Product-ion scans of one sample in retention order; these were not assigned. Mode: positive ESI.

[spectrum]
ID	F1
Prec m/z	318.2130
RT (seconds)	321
peak_mz|Int.
105.071|91
105.080|70
107.048|104
107.059|70
109.072|82
109.105|107
121.099|69
121.109|162
123.118|104
136.127|77
137.063|70
137.071|133
137.081|146
143.087|93
149.102|124
165.063|86
205.125|103
219.146|480
219.158|177
227.180|71
245.190|250
245.204|207
271.209|115
289.218|408
290.226|86
300.235|1000
301.158|70
301.241|241

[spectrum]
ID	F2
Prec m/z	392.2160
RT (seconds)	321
peak_mz|Int.
72.048|161
123.119|956
170.091|158
179.108|1000
193.049|388
194.064|134
205.092|125
229.121|319
251.095|142
257.188|203
257.199|233
259.957|131
285.181|450
293.199|164
302.153|142
303.197|221
304.194|191
318.224|172
328.202|215
329.229|128
331.186|207
331.198|183
347.167|136
351.182|155
356.228|150
375.197|153
375.225|215
392.212|256

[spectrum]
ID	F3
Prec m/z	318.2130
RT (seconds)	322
peak_mz|Int.
105.070|144
105.076|77
107.048|79
107.053|90
119.086|107
121.098|117
137.073|484
137.130|70
149.103|94
157.099|83
169.107|88
175.086|69
193.123|67
218.160|89
219.149|802
219.161|226
233.158|89
235.140|87
236.163|87
237.165|116
245.187|234
255.135|69
271.207|115
289.216|315
300.231|1000
300.247|403
301.152|126
301.239|118

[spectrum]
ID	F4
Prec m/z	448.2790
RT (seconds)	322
peak_mz|Int.
112.113|1000
113.116|21
113.122|26
275.168|11
319.198|24
337.203|86

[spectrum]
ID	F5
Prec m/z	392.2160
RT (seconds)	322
peak_mz|Int.
107.087|145
108.086|161
123.117|939
123.124|367
151.107|227
151.116|167
161.098|235
179.107|1000
193.045|179
193.058|438
194.058|232
223.100|167
251.096|279
285.192|590
285.221|195
303.197|278
304.211|204
328.241|139
331.184|156
331.200|148
332.261|213
334.071|226
339.047|136
351.173|195
351.197|368
374.232|226
374.273|133
375.220|238

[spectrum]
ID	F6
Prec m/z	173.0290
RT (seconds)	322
peak_mz|Int.
75.023|11
77.043|35
90.979|12
91.056|225
101.036|10
101.041|22
103.055|18
107.047|18
115.056|840
116.059|123
116.068|45
117.062|21
117.072|91
117.079|22
119.053|12
126.046|92
127.055|1000
128.057|51
128.066|60
129.071|17
131.043|32
131.050|37
144.058|74
145.064|25
160.992|12

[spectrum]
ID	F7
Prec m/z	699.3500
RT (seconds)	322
peak_mz|Int.
283.129|448
390.179|354
422.255|344
446.659|458
492.159|448
591.325|386
613.083|1000
656.286|834
657.283|438
659.381|688

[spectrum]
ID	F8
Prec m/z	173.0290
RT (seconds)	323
peak_mz|Int.
77.042|29
91.055|203
101.041|10
103.050|15
103.061|17
115.055|726
116.061|163
117.067|35
117.072|52
118.074|20
126.044|11
126.049|35
127.055|1000
128.058|103
131.046|35
131.053|19
131.060|16
144.060|65
145.066|23
145.073|16

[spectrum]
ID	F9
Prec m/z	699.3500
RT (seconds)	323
peak_mz|Int.
282.078|370
289.158|540
355.177|540
355.200|501
357.134|350
365.197|350
519.219|601
527.280|521
586.413|360
628.183|381
659.362|1000
659.400|561
673.795|501
687.155|420

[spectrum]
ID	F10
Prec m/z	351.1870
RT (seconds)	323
peak_mz|Int.
107.053|100
119.086|137
121.065|86
121.100|139
133.106|136
139.113|99
179.071|285
193.089|550
235.131|84
235.140|142
237.136|79
237.148|117
254.131|84
255.187|74
269.189|151
269.198|76
287.202|135
287.215|77
288.204|76
293.191|75
303.192|102
305.212|343
315.198|573
321.197|130
321.216|103
333.210|1000
334.209|84
351.188|243

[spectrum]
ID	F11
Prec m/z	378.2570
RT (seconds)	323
peak_mz|Int.
74.060|66
86.064|87
95.084|27
100.077|24
104.069|45
104.074|43
107.093|41
112.076|27
123.118|59
133.100|29
225.063|22
233.192|25
257.071|28
282.189|47
288.241|69
296.252|28
314.266|27
317.208|25
324.243|25
324.250|58
342.267|112
342.287|29
360.278|1000
361.165|96
361.269|82
361.284|145
361.295|64
378.262|40

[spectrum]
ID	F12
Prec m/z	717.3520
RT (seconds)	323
peak_mz|Int.
367.152|389
368.156|47
373.199|1000
374.205|145
374.224|26
717.351|14

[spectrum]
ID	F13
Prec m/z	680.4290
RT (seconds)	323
peak_mz|Int.
89.060|234
133.083|355
133.093|580
143.109|218
175.105|109
177.112|400
183.145|106
187.134|189
189.132|119
255.110|106
284.180|119
335.113|179
336.253|293
381.254|147
399.270|141
423.222|106
478.586|106
530.197|119
532.302|199
547.057|170
607.275|106
645.194|109
649.130|109
662.324|128
663.421|1000
664.430|160
664.451|160
680.437|173

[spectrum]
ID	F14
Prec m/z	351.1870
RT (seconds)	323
peak_mz|Int.
95.090|120
119.086|124
121.100|136
132.102|107
133.068|139
149.097|188
161.064|255
171.111|118
175.075|107
179.069|120
179.080|133
193.088|668
199.111|166
237.130|104
237.150|150
253.160|107
259.214|101
269.187|116
287.196|296
287.211|207
297.185|114
303.200|106
305.185|110
305.210|597
306.209|102
315.198|475
321.208|409
333.205|1000

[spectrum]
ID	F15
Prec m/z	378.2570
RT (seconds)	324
peak_mz|Int.
70.062|28
71.054|27
73.060|25
74.059|45
74.065|90
93.066|24
104.069|43
116.072|35
121.102|24
123.049|24
166.119|52
185.103|40
207.043|36
208.072|35
219.141|35
224.147|27
237.177|54
263.204|92
277.224|43
281.223|100
306.238|30
306.250|31
319.158|33
324.242|54
326.241|44
329.063|46
360.278|1000
361.284|130

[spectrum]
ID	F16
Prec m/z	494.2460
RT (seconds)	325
peak_mz|Int.
494.269|1000

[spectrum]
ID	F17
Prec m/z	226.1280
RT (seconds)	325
peak_mz|Int.
55.941|22
67.057|31
88.026|54
93.071|45
122.046|28
143.031|26
143.059|29
145.139|24
167.077|32
169.089|29
170.098|22
170.105|25
171.103|56
180.077|31
181.089|29
182.094|113
184.115|177
185.043|32
196.113|1000
197.121|650
198.126|170
210.129|562
210.141|180
210.236|22
211.137|389
212.136|39
212.146|35
224.138|57

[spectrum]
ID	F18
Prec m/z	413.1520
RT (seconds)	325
peak_mz|Int.
93.073|59
121.099|72
135.121|54
137.067|72
159.094|57
169.042|65
173.109|163
174.061|78
187.080|57
187.115|57
203.090|74
216.029|61
225.042|76
225.078|68
237.095|65
255.214|63
256.022|81
290.057|57
300.267|87
311.063|61
321.181|74
336.093|59
343.176|63
370.162|61
372.184|131
373.145|129
373.199|1000
405.242|59

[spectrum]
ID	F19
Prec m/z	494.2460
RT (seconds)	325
peak_mz|Int.
494.270|1000
494.324|6

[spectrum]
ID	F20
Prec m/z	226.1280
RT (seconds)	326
peak_mz|Int.
91.054|33
97.990|36
98.962|34
107.084|28
109.104|33
142.080|23
167.057|24
168.089|81
168.099|40
171.107|32
182.090|64
182.101|131
183.096|25
184.114|86
191.079|23
196.113|1000
197.123|830
198.125|93
199.196|37
210.127|444
210.135|334
211.137|820
212.137|87
212.146|25
213.152|37

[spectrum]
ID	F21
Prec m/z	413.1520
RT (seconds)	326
peak_mz|Int.
107.968|106
116.101|102
119.086|153
127.038|131
133.077|91
155.013|91
169.075|135
175.119|131
182.118|102
186.049|91
209.073|91
211.150|113
213.084|98
227.039|109
256.011|106
261.140|182
271.062|331
295.115|102
309.162|120
313.096|127
322.097|98
341.155|131
342.250|135
372.182|240
373.193|1000
373.218|209
395.195|120
395.255|175

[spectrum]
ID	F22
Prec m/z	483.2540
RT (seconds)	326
peak_mz|Int.
89.058|1000
89.064|392
97.029|288
133.086|634
136.068|303
144.074|548
144.081|444
158.923|303
165.088|267
177.108|411
187.138|389
196.141|274
207.075|238
221.147|331
232.128|324
233.144|238
240.095|368
251.933|238
261.148|396
269.159|497
324.126|303
328.180|360
337.222|303
337.237|270
370.236|252
391.212|267
412.278|252
439.234|375

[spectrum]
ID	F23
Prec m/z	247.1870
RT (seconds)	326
peak_mz|Int.
83.061|1000
84.059|25
84.070|25
123.097|13
124.080|38
124.092|54
131.089|25
145.103|18
147.118|21
161.135|15
165.116|20
165.138|666
165.146|256
166.017|14
166.040|14
166.136|19
166.145|57
166.155|19
171.072|13
175.123|12
186.065|12
188.155|19
189.108|16
190.094|14
195.074|16
219.084|14
230.159|20
239.101|13

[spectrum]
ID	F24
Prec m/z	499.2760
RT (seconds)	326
peak_mz|Int.
111.084|563
133.092|646
135.083|383
140.071|424
196.120|375
239.188|432
241.202|424
248.103|432
255.164|391
255.172|686
264.969|383
273.191|383
350.183|579
369.273|383
380.138|742
386.275|644
389.297|408
423.252|498
435.285|400
445.268|506
453.302|595
457.155|391
469.290|367
470.304|787
472.249|436
481.290|1000
481.306|933
482.300|375

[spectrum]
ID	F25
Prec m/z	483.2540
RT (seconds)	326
peak_mz|Int.
60.048|189
72.047|267
87.049|450
89.059|379
89.065|578
133.092|1000
133.107|161
144.076|361
212.185|244
215.137|172
225.171|256
251.937|290
259.193|183
266.165|167
292.699|417
323.098|208
337.246|161
351.148|211
378.260|311
384.963|239
391.081|161
397.028|161
407.838|328
438.312|395
443.141|167
443.209|178
465.097|172
466.300|233

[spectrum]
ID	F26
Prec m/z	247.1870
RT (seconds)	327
peak_mz|Int.
83.061|1000
84.069|29
115.055|14
124.087|42
145.093|15
145.101|15
160.087|10
165.140|912
166.134|18
166.144|32
190.169|12
205.032|14

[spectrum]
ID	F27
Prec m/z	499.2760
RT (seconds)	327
peak_mz|Int.
103.043|365
111.079|256
119.085|641
121.106|231
133.096|453
147.067|355
176.156|231
185.140|493
209.145|261
214.747|241
255.162|409
255.174|302
255.187|325
257.189|212
261.038|305
274.193|227
307.168|271
330.259|394
381.151|217
401.161|222
437.287|266
441.260|308
441.275|300
446.277|281
453.310|241
464.301|230
481.302|1000
482.176|448

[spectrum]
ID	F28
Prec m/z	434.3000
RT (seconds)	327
peak_mz|Int.
83.087|11
102.053|12
112.113|1000
113.113|25
119.084|12
171.115|11
201.067|23
214.159|11
223.159|18
305.213|24
316.678|24
323.221|55
323.236|21
324.227|25
399.144|13
417.245|12
418.188|12

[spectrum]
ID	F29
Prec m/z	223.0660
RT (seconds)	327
peak_mz|Int.
77.041|124
83.014|122
91.055|454
93.068|178
93.078|221
97.968|1000
103.065|132
111.045|629
112.051|112
117.070|356
120.053|213
121.061|247
121.067|388
121.075|178
135.081|239
137.966|124
145.060|129
149.064|117
163.074|267
163.081|275
177.095|155
179.073|112
181.087|909
181.098|246
182.089|155
208.107|573
208.115|196
209.125|140

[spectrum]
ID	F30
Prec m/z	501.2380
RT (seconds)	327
peak_mz|Int.
130.049|229
161.097|382
163.036|214
182.074|397
225.137|214
229.098|229
249.044|290
251.117|343
255.077|229
273.188|305
283.195|214
289.216|252
307.089|260
347.188|214
363.227|275
369.206|633
377.074|252
388.143|229
389.230|244
420.183|489
428.678|550
443.323|237
444.231|221
467.196|450
472.254|771
473.780|1000
483.265|343
484.267|428

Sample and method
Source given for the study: cover crops
Preparation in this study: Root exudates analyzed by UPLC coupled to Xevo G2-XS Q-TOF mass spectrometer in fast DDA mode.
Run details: material: root exudate
Study: CoverCrop RootExudates LCMS/MS DDA
Accession: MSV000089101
